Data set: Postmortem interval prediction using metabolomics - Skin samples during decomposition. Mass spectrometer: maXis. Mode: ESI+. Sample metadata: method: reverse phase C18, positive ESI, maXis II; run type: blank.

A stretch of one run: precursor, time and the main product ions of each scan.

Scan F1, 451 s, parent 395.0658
186.1982 20
211.0823 4
267.1118 17
336.9893 14
337.1020 100
338.0896 12
338.6937 4
339.0189 12
339.9103 4
378.2625 6
393.2296 14

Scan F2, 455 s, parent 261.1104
203.0671 7
261.1064 100

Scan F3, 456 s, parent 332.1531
105.0333 11
106.0465 17
149.0567 100
150.0635 12
151.0680 13
151.0879 23
165.1633 14
272.1472 22
294.2591 12
308.8946 13
315.1297 9

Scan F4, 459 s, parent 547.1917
233.0057 5
233.0755 23
234.0920 3
235.0851 3
294.9663 3
300.7639 4
337.0409 10
337.1017 100
338.1116 18
339.0789 4
339.1135 5
339.8412 2
343.3534 1
511.2756 1
511.3119 1
528.4645 4

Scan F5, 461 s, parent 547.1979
201.0749 5
231.0611 2
233.0354 4
233.0746 11
234.0789 3
298.3460 3
335.1535 2
337.0027 3
337.1039 100
338.0358 7
338.0702 4
338.1087 35
339.1031 4
342.9734 3
375.1319 4
410.4604 2
411.0122 5

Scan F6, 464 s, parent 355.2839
95.0005 45
95.0181 42
99.0634 32
99.1176 35
131.0847 48
195.1343 32
196.9761 28
215.1703 22
261.2163 32
313.2967 68
331.3064 100
332.2973 65
333.2947 16
353.1277 26
353.1942 34
353.2373 42
353.2943 37

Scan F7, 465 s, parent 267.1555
99.0392 25
151.1528 20
181.1422 19
211.0990 16
223.1261 11
267.1551 100

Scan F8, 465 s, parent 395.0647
125.0954 10
245.0602 9
337.1024 100
338.1013 19
339.1170 11
341.2007 9
377.3302 8
393.3040 10

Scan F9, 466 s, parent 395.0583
168.0966 4
297.7379 5
337.1061 100
338.0713 15
338.1059 25
339.0382 10
353.2897 15
367.1726 5
393.2023 6
393.2464 9

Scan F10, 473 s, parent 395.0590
191.0681 12
277.2929 15
337.0341 11
337.1011 100
338.1111 15
377.2650 7
393.2279 6

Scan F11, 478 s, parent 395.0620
267.1772 8
336.9687 6
337.0132 7
337.0619 18
337.1026 100
338.0280 9
338.0710 6
338.1090 29
339.0954 9
393.2327 12
393.2874 10

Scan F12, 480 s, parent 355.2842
99.0638 34
121.0589 46
128.0872 18
148.0923 28
223.1672 24
235.0796 30
313.2469 28
319.1913 36
331.3045 100
331.4029 43
332.2968 66
351.3122 19
353.1514 28
353.2784 44
